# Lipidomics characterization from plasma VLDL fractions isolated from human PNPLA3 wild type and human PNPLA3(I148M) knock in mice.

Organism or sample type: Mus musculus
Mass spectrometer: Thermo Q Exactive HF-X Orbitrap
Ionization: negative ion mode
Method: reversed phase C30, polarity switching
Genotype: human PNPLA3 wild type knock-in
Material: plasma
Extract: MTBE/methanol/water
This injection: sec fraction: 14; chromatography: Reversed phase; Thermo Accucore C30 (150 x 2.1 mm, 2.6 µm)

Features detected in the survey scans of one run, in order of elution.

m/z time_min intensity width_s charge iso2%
371.1689 21.16 7.0e4 4 - -
484.9548 21.18 1.6e5 25 - -
248.8293 21.18 1.3e5 63 - -
535.9357 21.18 1.2e5 17 - -
486.9520 21.18 9.5e4 20 - -
225.8969 21.18 9.1e4 12 - -
542.4863 21.18 8.2e4 8 - -
653.6087 21.18 6.0e4 8 - -
371.9014 21.19 1.3e5 21 - -
229.1078 21.19 9.0e4 19 - -
525.4711 21.19 9.0e4 25 - -
244.1067 21.19 8.8e4 13 - -
262.9896 21.19 8.5e4 34 - -
503.9070 21.19 6.9e4 9 - -
656.8861 21.21 1.9e5 13 - -
500.9067 21.21 1.5e5 18 - -
266.0749 21.21 1.2e5 12 - -
492.8563 21.21 1.2e5 20 - -
625.5772 21.21 1.2e5 17 - -
314.1089 21.21 1.2e5 47 - -
258.1214 21.21 9.4e4 12 - -
344.0908 21.21 8.9e4 48 - -
301.0767 21.21 8.3e4 20 - -
715.6131 21.21 8.2e4 10 - -
375.1641 21.21 8.0e4 9 - -
737.5817 21.21 7.4e4 9 - -
456.8979 21.22 1.6e5 11 - -
346.9975 21.22 1.2e5 27 - -
208.0494 21.22 9.9e4 14 - -
249.0333 21.22 8.9e4 4 - -
460.8918 21.22 8.9e4 17 - -
343.9256 21.22 8.8e4 8 - -
249.0138 21.22 8.6e4 9 - -
375.1520 21.22 8.2e4 5 - -
341.1583 21.22 8.1e4 9 - -
574.8199 21.22 7.8e4 9 - -
472.9122 21.22 6.1e4 17 - -
399.9602 21.24 1.5e5 14 - -
854.9617 21.24 1.1e5 47 - -
506.8722 21.24 1.1e5 24 - -
396.8917 21.24 1.1e5 13 - -
401.9257 21.24 1.1e5 10 - -
430.9278 21.24 9.2e4 4 - -
250.1598 21.24 8.5e4 50 - -
536.8850 21.24 8.1e4 10 - -
247.7947 21.24 8.0e4 17 - -
334.9977 21.24 7.8e4 12 - -
376.9043 21.24 6.6e4 7 - -
303.1316 21.24 5.7e4 4 - -
212.9876 21.25 1.3e5 11 - -
421.9426 21.25 1.3e5 12 - -
578.8697 21.25 1.3e5 15 - -
333.9384 21.25 1.1e5 12 - -
489.9302 21.25 1.1e5 8 - -
548.8831 21.25 1.1e5 10 - -
538.9599 21.25 1.0e5 3 - -
402.8852 21.25 9.8e4 12 - -
557.9177 21.25 8.7e4 7 - -
625.9057 21.25 7.4e4 7 - -
399.1503 21.25 6.8e4 9 - -
357.2261 21.25 6.5e4 4 - -
285.9673 21.26 1.7e5 10 - -
294.9534 21.26 1.4e5 26 - -
467.9480 21.26 1.4e5 14 - -
264.9344 21.26 1.3e5 26 - -
249.1496 21.26 1.1e5 13 - -
542.8552 21.26 1.0e5 40 - -
469.9134 21.26 9.1e4 11 - -
294.0975 21.26 9.0e4 10 - -
249.2132 21.26 8.8e4 5 - -
372.1267 21.26 8.3e4 18 - -
308.9163 21.26 8.2e4 7 - -
468.8975 21.26 7.2e4 13 - -
529.4726 21.26 7.1e4 8 - -
514.4545 21.26 6.8e4 8 - -
590.8324 21.26 6.3e4 9 - -
532.9317 21.26 5.2e4 8 - -
540.8581 21.28 1.9e5 17 - -
204.9701 21.28 1.8e5 12 - -
510.8825 21.28 1.5e5 9 - -
414.1249 21.28 1.3e5 79 - -
331.1128 21.28 1.1e5 21 - -
514.8938 21.28 1.1e5 91 - -
736.5860 21.28 1.0e5 80 - -
588.8354 21.28 1.0e5 16 - -
402.9851 21.28 9.6e4 14 - -
357.0774 21.28 9.5e4 6 - -
266.9104 21.28 8.5e4 47 - -
341.1081 21.28 8.4e4 15 - -
279.0097 21.28 8.2e4 11 - -
530.9349 21.28 8.1e4 10 - -
539.5052 21.28 6.9e4 12 - -
356.9792 21.28 6.8e4 13 - -
470.9727 21.28 6.6e4 5 - -
482.9578 21.29 1.7e5 23 - -
384.0837 21.29 1.1e5 75 - -
719.5870 21.29 1.1e5 79 - -
508.8943 21.29 9.9e4 20 - -
556.8717 21.29 9.6e4 22 - -
362.9415 21.29 9.3e4 16 - -
454.4358 21.29 8.8e4 10 - -
724.6906 21.29 7.8e4 13 - -
598.5486 21.29 6.8e4 8 - -
246.1211 21.29 6.4e4 7 - -
299.1481 21.29 5.8e4 6 - -
494.8528 21.31 9.3e4 8 - -
286.0272 21.31 8.7e4 9 - -
508.8685 21.31 7.5e4 7 - -
507.8768 21.31 6.9e4 14 - -
505.9035 21.31 6.9e4 15 - -
269.1400 21.32 1.1e5 33 - -
779.7501 21.32 9.0e4 11 - -
400.1087 21.32 7.3e4 26 - -
468.4509 21.32 5.9e4 12 - -
385.1476 21.32 5.7e4 10 - -
426.9853 21.34 9.2e4 12 - -
208.0724 21.34 8.4e4 17 - -
255.1097 21.34 7.2e4 10 - -
542.4865 21.34 7.1e4 11 - -
262.1237 21.35 8.0e4 9 - -
608.8462 21.37 1.0e5 12 - -
249.2133 21.37 9.8e4 4 - -
584.9062 21.37 7.5e4 17 - -
300.1316 21.37 6.7e4 13 - -
249.0094 21.38 1.7e5 6 - -
568.8921 21.38 8.4e4 32 - -
570.5174 21.38 6.7e4 12 - -
618.8675 21.40 9.5e4 4 - -
838.9487 21.40 9.3e4 14 - -
548.8829 21.40 7.2e4 6 - -
253.0891 21.40 6.5e4 8 - -
756.9461 21.40 5.7e4 4 - -
572.8877 21.41 1.2e5 24 - -
793.6303 21.43 8.7e4 18 - -
341.1585 21.43 7.0e4 5 - -
365.1350 21.44 9.4e4 26 - -
651.6310 21.46 1.0e5 27 - -
511.4736 21.46 9.4e4 13 - -
228.9816 21.46 5.3e4 10 - -
585.5354 21.46 5.2e4 5 - -
457.1671 21.47 7.9e4 29 - -
538.9268 21.49 8.0e4 9 - -
763.6054 21.49 5.6e4 6 - -
248.9370 21.50 1.3e5 7 - -
570.8900 21.50 1.1e5 41 - -
618.8678 21.50 1.0e5 6 - -
249.0229 21.50 9.7e4 18 - -
567.5369 21.50 8.4e4 28 - -
346.8722 21.51 1.6e5 11 - -
625.5764 21.51 8.3e4 5 - -
510.8822 21.51 7.9e4 10 - -
286.1163 21.51 6.7e4 8 - -
620.8647 21.53 1.3e5 18 - -
212.9105 21.53 1.2e5 20 - -
586.9033 21.53 1.2e5 31 - -
482.4665 21.53 8.0e4 4 - -
608.6080 21.53 6.8e4 11 - -
403.1587 21.53 6.0e4 9 - -
920.9539 21.54 5.9e4 8 - -
203.0205 21.54 5.9e4 13 - -
606.8487 21.56 1.0e5 18 - -
529.4737 21.56 7.6e4 5 - -
440.4193 21.56 6.9e4 6 - -
213.0991 21.57 8.6e4 13 - -
244.1067 21.57 8.5e4 33 - -
231.0485 21.59 1.1e5 34 - -
239.1294 21.59 7.4e4 19 - -
598.5491 21.60 8.4e4 16 - -
224.9091 21.62 1.8e5 43 - -
536.8641 21.62 1.7e5 15 - -
342.0532 21.62 9.2e4 18 - -
401.9259 21.62 7.9e4 11 - -
557.5029 21.62 7.5e4 12 - -
490.8585 21.62 7.2e4 9 - -
208.0494 21.62 6.2e4 11 - -
466.9449 21.63 1.1e5 17 - -
421.9425 21.63 9.6e4 20 - -
510.8827 21.63 8.7e4 14 - -
508.8688 21.63 7.5e4 15 - -
375.1641 21.63 7.4e4 12 - -
384.9224 21.63 5.9e4 5 - -
442.8946 21.65 1.2e5 10 - -
492.8560 21.65 1.0e5 24 - -
315.1035 21.65 9.5e4 16 - -
225.8969 21.65 8.6e4 21 - -
514.4548 21.65 8.5e4 11 - -
486.9520 21.65 8.4e4 6 - -
835.8127 21.65 8.3e4 8 - -
344.0911 21.65 7.5e4 4 - -
286.0270 21.65 7.5e4 6 - -
570.5166 21.65 7.3e4 7 - -
468.8978 21.65 6.9e4 5 - -
293.1028 21.65 6.9e4 4 - -
333.9385 21.66 9.8e4 14 - -
456.8981 21.66 9.7e4 18 - -
346.9973 21.66 9.5e4 10 - -
249.1496 21.66 8.9e4 10 - -
402.9848 21.66 8.6e4 10 - -
247.7946 21.66 7.7e4 6 - -
301.0765 21.66 7.7e4 8 - -
494.8528 21.66 6.7e4 9 - -
377.1346 21.66 6.7e4 6 - -
460.8917 21.66 6.4e4 8 - -
538.9597 21.66 5.6e4 10 - -
690.9554 21.68 1.8e5 38 - -
248.7294 21.68 1.6e5 19 - -
586.8380 21.68 1.3e5 14 - -
285.9675 21.68 1.1e5 15 - -
594.9636 21.68 1.1e5 40 - -
854.9623 21.68 9.1e4 16 - -
470.9132 21.68 8.7e4 10 - -
221.1543 21.68 8.2e4 23 - -
304.1266 21.68 7.6e4 11 - -
469.9139 21.68 7.5e4 11 - -
312.9187 21.68 7.4e4 5 - -
557.9172 21.68 7.0e4 6 - -
556.8715 21.69 1.0e5 12 - -
262.0751 21.69 9.9e4 15 - -
365.1351 21.69 8.2e4 10 - -
715.6145 21.69 8.0e4 11 - -
402.8848 21.69 6.0e4 9 - -
315.1424 21.70 9.4e4 22 - -
213.0990 21.70 7.2e4 10 - -
594.5924 21.70 7.1e4 10 - -
257.9394 21.72 1.2e5 14 - -
427.1564 21.72 7.4e4 14 - -
626.5810 21.72 7.2e4 6 - -
249.2140 21.73 9.3e4 25 - -
383.1189 21.73 5.8e4 6 - -
248.8267 21.75 1.0e5 40 - -
588.8351 21.75 9.4e4 9 - -
228.9814 21.75 6.1e4 11 - -
344.0910 21.76 9.5e4 7 - -
255.1097 21.76 7.9e4 10 - -
486.4235 21.76 6.4e4 19 - -
494.9708 21.79 8.8e4 10 - -
544.9667 21.79 8.0e4 26 - -
325.0339 21.79 5.1e4 7 - -
304.1267 21.81 7.8e4 8 - -
253.0891 21.82 8.8e4 16 - -
620.8641 21.82 8.4e4 25 - -
522.9116 21.82 7.3e4 19 - -
679.6623 21.84 1.1e5 15 - -
653.6089 21.84 9.3e4 28 - -
752.7225 21.84 8.8e4 5 - -
737.5816 21.84 8.5e4 22 - -
341.1580 21.84 7.1e4 6 - -
793.6298 21.85 1.0e5 23 - -
262.0752 21.86 1.1e5 9 - -
249.1176 21.86 1.0e5 129 - -
429.1358 21.86 8.2e4 7 - -
727.6486 21.86 7.9e4 10 - -
227.1151 21.86 7.4e4 11 - -
1029.8748 21.86 6.4e4 6 - -
276.1038 21.88 7.4e4 12 - -
702.5877 21.89 1.1e5 15 - -
383.3534 21.89 6.4e4 10 - -
854.9621 21.89 6.3e4 6 - -
440.4197 21.89 6.2e4 5 - -
386.1300 21.91 7.3e4 14 - -
439.8890 21.91 6.3e4 11 - -
278.1110 21.92 1.3e5 31 - -
249.0230 21.92 8.9e4 21 - -
221.1544 21.92 8.5e4 14 - -
622.6245 21.92 6.6e4 4 - -
508.8685 21.92 6.4e4 6 - -
713.6213 21.92 6.1e4 5 - -
840.9467 21.94 8.9e4 7 - -
294.9530 21.94 6.8e4 24 - -
705.7142 21.94 6.4e4 7 - -
510.8827 21.94 5.6e4 8 - -
344.0909 21.95 1.0e5 20 - -
264.9344 21.97 9.8e4 13 - -
372.1268 21.97 8.9e4 33 - -
362.8756 21.97 7.7e4 9 - -
348.8699 21.97 6.4e4 4 - -
607.6046 21.98 1.8e5 8 - -
625.5771 21.98 1.2e5 44 - -
539.5057 21.98 8.3e4 18 - -
584.9066 21.98 6.6e4 17 - -
230.0414 22.00 8.8e4 60 - -
237.0877 22.00 6.5e4 8 - -
257.9395 22.01 1.2e5 32 - -
269.1400 22.01 8.0e4 21 - -
262.9895 22.03 9.8e4 18 - -
536.9289 22.03 6.7e4 9 - -
651.6311 22.04 1.3e5 31 - -
228.9941 22.04 7.0e4 14 - -
544.9668 22.04 6.5e4 13 - -
384.9485 22.06 1.3e5 67 - -
247.0940 22.06 1.1e5 59 - -
556.8724 22.06 9.2e4 9 - -
286.1162 22.06 8.4e4 14 - -
763.6056 22.06 7.7e4 12 - -
636.6400 22.06 7.6e4 11 - -
838.9485 22.07 1.3e5 30 - -
317.9656 22.07 1.3e5 31 - -
586.8382 22.07 1.1e5 15 - -
743.5958 22.07 1.1e5 45 - -
567.5370 22.07 1.1e5 19 - -
510.4979 22.07 6.3e4 5 - -
246.1211 22.09 9.2e4 14 - -
456.8979 22.10 1.4e5 10 - -
508.8942 22.10 1.0e5 17 - -
426.9511 22.10 9.7e4 59 - -
542.8552 22.10 9.0e4 21 - -
212.9878 22.10 7.5e4 12 - -
466.9447 22.10 7.0e4 9 - -
249.2137 22.11 1.1e5 15 - -
300.9761 22.11 1.0e5 52 - -
257.1255 22.11 9.6e4 4 - -
276.1035 22.11 8.5e4 24 - -
247.7946 22.11 7.5e4 6 - -
231.0486 22.11 7.1e4 12 - -
779.7500 22.13 1.3e5 62 - -
622.6233 22.13 1.1e5 15 - -
623.5997 22.13 8.8e4 8 - -
588.8353 22.13 7.8e4 16 - -
301.0762 22.13 7.5e4 10 - -
506.8713 22.13 6.9e4 13 - -
301.5267 22.13 6.7e4 8 - -
534.8667 22.13 6.3e4 12 - -
486.4236 22.13 6.1e4 13 - -
224.9071 22.14 1.8e5 16 - -
679.6623 22.14 1.1e5 40 - -
267.0105 22.14 6.8e4 6 - -
243.0603 22.16 1.2e5 64 - -
570.5170 22.16 9.7e4 31 - -
756.9462 22.16 8.3e4 5 - -
399.1503 22.16 8.2e4 14 - -
266.9100 22.16 6.7e4 11 - -
394.9758 22.19 1.0e5 17 - -
485.1617 22.19 7.5e4 6 - -
494.9716 22.19 5.6e4 6 - -
225.8969 22.20 7.6e4 8 - -
557.5036 22.20 7.5e4 5 - -
548.8832 22.20 6.4e4 12 - -
205.0520 22.20 5.7e4 7 - -
793.6297 22.22 1.1e5 10 - -
807.7808 22.22 9.8e4 30 - -
401.9254 22.22 5.7e4 7 - -
751.7182 22.23 1.8e5 7 - -
273.1206 22.23 1.3e5 36 - -
472.9363 22.23 1.1e5 58 - -
486.9519 22.23 9.5e4 26 - -
255.1099 22.23 8.1e4 13 - -
317.0824 22.23 7.6e4 5 - -
400.1090 22.23 7.5e4 8 - -
248.9493 22.25 1.8e5 7 - -
250.1599 22.25 9.9e4 21 - -
570.8900 22.25 9.8e4 36 - -
239.1293 22.25 7.9e4 20 - -
653.6083 22.27 1.2e5 4 - -
798.6074 22.28 1.2e5 62 - -
525.4713 22.28 9.8e4 16 - -
323.0361 22.28 9.0e4 13 - -
253.0892 22.28 8.6e4 16 - -
762.6025 22.29 1.4e5 40 - -
542.4863 22.29 7.7e4 15 - -
213.0990 22.29 7.4e4 10 - -
371.1687 22.31 1.0e5 8 - -
620.8647 22.31 9.1e4 7 - -
710.6497 22.31 8.9e4 7 - -
808.7839 22.31 8.6e4 12 - -
508.8685 22.31 6.5e4 7 - -
556.8710 22.32 1.1e5 21 - -
386.1298 22.32 8.4e4 7 - -
200.9191 22.32 7.9e4 5 - -
346.9970 22.32 7.7e4 5 - -
258.1210 22.32 7.6e4 7 - -
863.8435 22.34 1.0e5 42 - -
219.0983 22.34 9.6e4 19 - -
651.6313 22.34 9.3e4 12 - -
228.9054 22.34 5.9e4 11 - -
372.1268 22.37 9.8e4 11 - -
314.1089 22.37 8.1e4 8 - -
274.9769 22.37 7.1e4 6 - -
249.1497 22.38 1.1e5 26 - -
244.1067 22.38 1.0e5 37 - -
246.1212 22.38 1.0e5 19 - -
231.0486 22.38 8.7e4 14 - -
835.8128 22.40 1.2e5 19 - -
426.9852 22.40 1.1e5 64 - -
385.1345 22.40 9.7e4 15 - -
539.5052 22.40 9.4e4 18 - -
588.8349 22.40 7.9e4 6 - -
421.9426 22.40 7.1e4 5 - -
793.6299 22.41 1.2e5 13 - -
719.5873 22.41 1.1e5 41 - -
586.8379 22.41 1.1e5 82 - -
482.4669 22.41 9.6e4 11 - -
301.5248 22.41 9.2e4 22 - -
494.9707 22.41 8.1e4 10 - -
298.1165 22.41 7.3e4 10 - -
891.8751 22.43 9.8e4 14 - -
919.9058 22.43 9.0e4 12 - -
439.8892 22.43 8.2e4 14 - -
224.9060 22.44 1.6e5 7 - -
230.0414 22.44 1.1e5 19 - -
752.7211 22.46 1.2e5 16 - -
